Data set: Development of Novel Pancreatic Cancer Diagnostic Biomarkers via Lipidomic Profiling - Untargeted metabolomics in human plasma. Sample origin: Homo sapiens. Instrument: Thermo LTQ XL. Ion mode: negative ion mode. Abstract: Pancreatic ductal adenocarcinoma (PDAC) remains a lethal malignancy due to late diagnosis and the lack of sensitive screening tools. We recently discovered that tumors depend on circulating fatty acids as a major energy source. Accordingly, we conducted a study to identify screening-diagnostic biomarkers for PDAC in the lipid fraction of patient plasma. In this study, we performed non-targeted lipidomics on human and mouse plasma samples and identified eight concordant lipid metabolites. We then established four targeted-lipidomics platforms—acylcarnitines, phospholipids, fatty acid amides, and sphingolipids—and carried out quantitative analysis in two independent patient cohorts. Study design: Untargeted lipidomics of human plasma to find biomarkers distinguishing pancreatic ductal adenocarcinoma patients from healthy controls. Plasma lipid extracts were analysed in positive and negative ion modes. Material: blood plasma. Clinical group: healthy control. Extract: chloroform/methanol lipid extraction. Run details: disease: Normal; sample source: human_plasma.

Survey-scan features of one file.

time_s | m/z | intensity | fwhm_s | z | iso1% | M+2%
521 | 201.1 | 3.7e4 | 37 | - | - | -
521 | 215.2 | 2.6e4 | 37 | - | - | -
521 | 243.2 | 2.4e4 | 46 | - | - | -
522 | 293.2 | 1.8e4 | 7 | - | - | -
524 | 173.1 | 9.3e4 | 38 | - | - | -
524 | 257.2 | 2.5e4 | 15 | - | - | -
524 | 219.0 | 2.1e4 | 18 | - | - | -
524 | 344.0 | 2.0e4 | 18 | - | - | -
524 | 271.2 | 1.9e4 | 7 | - | - | -
531 | 803.6 | 8.9e4 | 10 | 1 | 51 | -
532 | 829.6 | 3.9e4 | 23 | 1 | 52 | -
533 | 139.0 | 1.4e4 | 6 | - | - | -
542 | 832.6 | 5.7e4 | 16 | 1 | 48 | -
542 | 111.0 | 2.3e4 | 25 | - | - | -
544 | 129.0 | 2.5e4 | 22 | - | - | -
544 | 239.1 | 1.8e4 | 30 | - | - | -
548 | 855.7 | 5.5e4 | 15 | 1 | 51 | -
552 | 638.6 | 3.1e4 | 8 | - | - | -
552 | 219.0 | 1.7e4 | 7 | - | - | -
563 | 229.2 | 3.3e4 | 65 | - | - | -
563 | 215.2 | 2.6e4 | 66 | - | - | -
563 | 257.2 | 2.5e4 | 11 | - | - | -
563 | 293.2 | 2.2e4 | 26 | - | - | -
563 | 187.1 | 5.2e4 | 32 | - | - | -
563 | 271.2 | 1.9e4 | 5 | - | - | -
565 | 243.2 | 2.5e4 | 39 | - | - | -
566 | 139.0 | 2.2e4 | 31 | - | - | -
566 | 344.0 | 2.2e4 | 42 | - | - | -
568 | 105.0 | 2.5e4 | 5 | - | - | -
572 | 690.6 | 2.2e4 | 6 | - | - | -
572 | 91.0 | 3.7e4 | 13 | - | - | -
579 | 817.6 | 1.9e4 | 6 | - | - | -
585 | 187.1 | 3.8e4 | 5 | - | - | -
589 | 175.0 | 3.7e4 | 37 | - | - | -
589 | 105.0 | 2.3e4 | 11 | - | - | -
592 | 187.1 | 4.7e4 | 25 | - | - | -
593 | 843.7 | 2.5e4 | 10 | - | - | -
603 | 139.0 | 2.3e4 | 28 | - | - | -
604 | 113.0 | 7.4e5 | 62 | - | - | -
604 | 103.0 | 8.3e4 | 26 | - | - | -
604 | 130.0 | 8.1e4 | 33 | - | - | -
604 | 157.0 | 3.5e4 | 62 | - | - | -
604 | 105.0 | 3.1e4 | 16 | - | - | -
604 | 243.2 | 2.3e4 | 22 | - | - | -
604 | 181.0 | 1.2e5 | 59 | - | - | -
604 | 249.0 | 1.2e5 | 36 | - | - | -
604 | 316.9 | 4.3e4 | 35 | - | - | -
604 | 238.9 | 2.8e4 | 39 | - | - | -
604 | 344.0 | 2.0e4 | 42 | - | - | -
605 | 257.2 | 2.1e4 | 38 | - | - | -
611 | 293.2 | 2.1e4 | 21 | - | - | -
611 | 257.2 | 1.8e4 | 4 | - | - | -
620 | 831.7 | 5.6e4 | 16 | - | - | -
620 | 858.7 | 4.7e4 | 18 | 1 | 27 | -
622 | 111.0 | 1.9e4 | 14 | - | - | -
623 | 832.7 | 2.8e4 | 15 | - | - | -
624 | 857.7 | 8.8e4 | 18 | - | - | -
628 | 129.0 | 1.8e4 | 15 | - | - | -
636 | 215.2 | 2.7e4 | 17 | - | - | -
636 | 243.2 | 2.4e4 | 15 | - | - | -
636 | 257.2 | 1.9e4 | 7 | - | - | -
637 | 293.2 | 2.0e4 | 6 | - | - | -
646 | 91.0 | 3.1e4 | 43 | - | - | -
651 | 692.6 | 6.6e4 | 13 | 1 | 45 | -
651 | 666.6 | 6.2e4 | 13 | 1 | 42 | -
651 | 682.6 | 3.2e4 | 8 | - | - | -
651 | 656.6 | 2.4e4 | 5 | - | - | -
662 | 138.0 | 2.2e4 | 10 | - | - | -
669 | 157.0 | 3.5e4 | 205 | - | - | -
669 | 105.0 | 3.4e4 | 34 | - | - | -
669 | 139.0 | 2.3e4 | 18 | - | - | -
674 | 215.2 | 2.5e4 | 52 | - | - | -
679 | 293.2 | 2.2e4 | 8 | - | - | -
679 | 257.2 | 2.1e4 | 5 | - | - | -
682 | 845.7 | 3.4e4 | 13 | - | - | -
682 | 138.0 | 2.7e4 | 20 | - | - | -
682 | 91.0 | 2.5e4 | 5 | - | - | -
691 | 243.2 | 2.4e4 | 17 | - | - | -
708 | 680.6 | 3.2e4 | 10 | - | - | -
713 | 242.9 | 3.8e4 | 53 | - | - | -
715 | 238.9 | 5.4e4 | 46 | - | - | -
715 | 105.0 | 4.4e4 | 46 | - | - | -
715 | 170.9 | 3.0e4 | 44 | - | - | -
718 | 147.0 | 2.4e4 | 4 | - | - | -
722 | 316.9 | 7.1e4 | 45 | - | - | -
723 | 130.0 | 1.3e5 | 47 | - | - | -
723 | 306.9 | 2.9e4 | 33 | - | - | -
729 | 147.0 | 2.4e4 | 12 | - | - | -
738 | 229.2 | 3.5e4 | 140 | - | - | -
738 | 139.0 | 2.9e4 | 29 | - | - | -
738 | 243.2 | 2.6e4 | 9 | - | - | -
738 | 257.2 | 2.4e4 | 26 | - | - | -
746 | 859.7 | 3.6e4 | 15 | - | - | -
748 | 159.1 | 3.1e4 | 21 | - | - | -
748 | 293.2 | 1.9e4 | 6 | - | - | -
755 | 243.2 | 2.6e4 | 15 | - | - | -
755 | 215.2 | 2.5e4 | 29 | - | - | -
780 | 694.6 | 6.9e4 | 14 | 1 | 45 | -
780 | 684.6 | 5.6e4 | 14 | - | - | -
790 | 147.0 | 3.1e4 | 32 | - | - | -
790 | 62.0 | 2.6e4 | 5 | - | - | -
804 | 187.1 | 3.7e4 | 246 | - | - | -
804 | 229.2 | 2.7e4 | 23 | - | - | -
805 | 145.1 | 3.1e4 | 93 | - | - | -
814 | 159.1 | 2.3e4 | 11 | - | - | -
843 | 201.1 | 2.9e4 | 118 | - | - | -
843 | 229.2 | 2.4e4 | 22 | - | - | -
845 | 157.0 | 2.0e4 | 7 | - | - | -
847 | 119.9 | 3.0e4 | 51 | - | - | -
863 | 139.0 | 2.6e4 | 11 | - | - | -
889 | 62.0 | 2.9e4 | 6 | - | - | -
889 | 139.0 | 2.7e4 | 39 | - | - | -
899 | 157.0 | 2.2e4 | 12 | - | - | -
907 | 130.9 | 2.1e4 | 6 | - | - | -
911 | 145.1 | 2.5e4 | 6 | - | - | -
927 | 145.1 | 2.5e4 | 10 | - | - | -
928 | 157.0 | 2.8e4 | 25 | - | - | -
941 | 62.0 | 3.4e4 | 5 | - | - | -
941 | 145.1 | 2.9e4 | 72 | - | - | -
941 | 139.0 | 2.6e4 | 14 | - | - | -
953 | 139.0 | 2.5e4 | 7 | - | - | -
963 | 139.0 | 2.8e4 | 5 | - | - | -
969 | 384.9 | 2.7e4 | 7 | - | - | -
975 | 139.0 | 2.5e4 | 10 | - | - | -
988 | 384.9 | 2.9e4 | 9 | - | - | -
988 | 229.2 | 2.8e4 | 8 | - | - | -
992 | 201.1 | 3.0e4 | 78 | - | - | -
1008 | 201.1 | 2.6e4 | 4 | - | - | -
1022 | 119.9 | 8.6e4 | 26 | - | - | -
1024 | 139.0 | 4.2e4 | 32 | - | - | -
1025 | 147.0 | 1.9e5 | 24 | - | - | -
1025 | 228.9 | 2.8e4 | 4 | - | - | -
1030 | 62.0 | 5.0e4 | 20 | - | - | -
1043 | 249.0 | 4.9e5 | 10 | - | - | -
1043 | 316.9 | 2.3e5 | 9 | - | - | -
1043 | 238.9 | 1.3e5 | 21 | - | - | -
1043 | 306.9 | 8.5e4 | 17 | - | - | -
1043 | 384.9 | 8.0e4 | 9 | - | - | -
1044 | 170.9 | 7.1e4 | 27 | - | - | -
1045 | 181.0 | 5.1e5 | 11 | - | - | -
1045 | 295.0 | 1.9e5 | 11 | - | - | -
1045 | 362.9 | 1.2e5 | 7 | - | - | -
1045 | 105.0 | 9.1e4 | 29 | - | - | -
1050 | 159.0 | 7.3e5 | 9 | 1 | 12 | 15
1050 | 227.0 | 4.1e5 | 11 | - | - | -
1050 | 273.0 | 1.5e5 | 5 | - | - | -
1051 | 288.9 | 2.4e5 | 6 | - | - | -
1051 | 148.9 | 1.6e5 | 7 | - | - | -
1051 | 304.9 | 1.6e5 | 6 | - | - | -
1051 | 216.9 | 1.2e5 | 11 | - | - | -
1051 | 191.9 | 8.2e4 | 19 | - | - | -
1052 | 166.9 | 6.8e4 | 7 | - | - | -
1057 | 91.0 | 7.1e5 | 2 | - | - | -
1057 | 232.9 | 1.3e5 | 54 | - | - | -
1057 | 300.9 | 7.6e4 | 3 | - | - | -
1060 | 119.9 | 1.3e5 | 49 | - | - | -
1060 | 62.0 | 1.1e5 | 17 | - | - | -
1068 | 344.0 | 8.5e4 | 33 | - | - | -
1072 | 147.0 | 2.1e5 | 50 | - | - | -
1072 | 205.0 | 6.4e4 | 28 | - | - | -
1072 | 91.0 | 6.0e5 | 3 | - | - | -
1075 | 191.9 | 5.1e4 | 5 | - | - | -
1080 | 62.0 | 9.5e4 | 3 | - | - | -
1097 | 89.0 | 7.5e4 | 6 | - | - | -
1108 | 91.0 | 9.0e5 | 4 | - | - | -
1108 | 205.0 | 8.9e4 | 14 | - | - | -
1118 | 173.1 | 6.0e4 | 12 | - | - | -
1121 | 91.0 | 8.3e5 | 4 | - | - | -
1121 | 205.0 | 6.6e4 | 4 | - | - | -
1126 | 91.0 | 6.8e5 | 2 | - | - | -
1132 | 91.0 | 7.4e5 | 2 | - | - | -
1141 | 205.0 | 5.4e4 | 8 | - | - | -
1150 | 89.0 | 1.0e5 | 13 | - | - | -
1150 | 173.1 | 7.4e4 | 62 | - | - | -
1154 | 205.0 | 5.9e4 | 7 | - | - | -
1155 | 91.0 | 6.1e5 | 5 | - | - | -
1166 | 91.0 | 1.1e6 | 2 | - | - | -
1166 | 89.0 | 1.1e5 | 27 | - | - | -
1172 | 205.0 | 5.4e4 | 6 | - | - | -
1175 | 91.0 | 8.1e5 | 8 | - | - | -
1179 | 147.0 | 5.4e4 | 6 | - | - | -
1180 | 232.9 | 6.9e4 | 23 | - | - | -
1193 | 157.0 | 6.0e4 | 8 | - | - | -
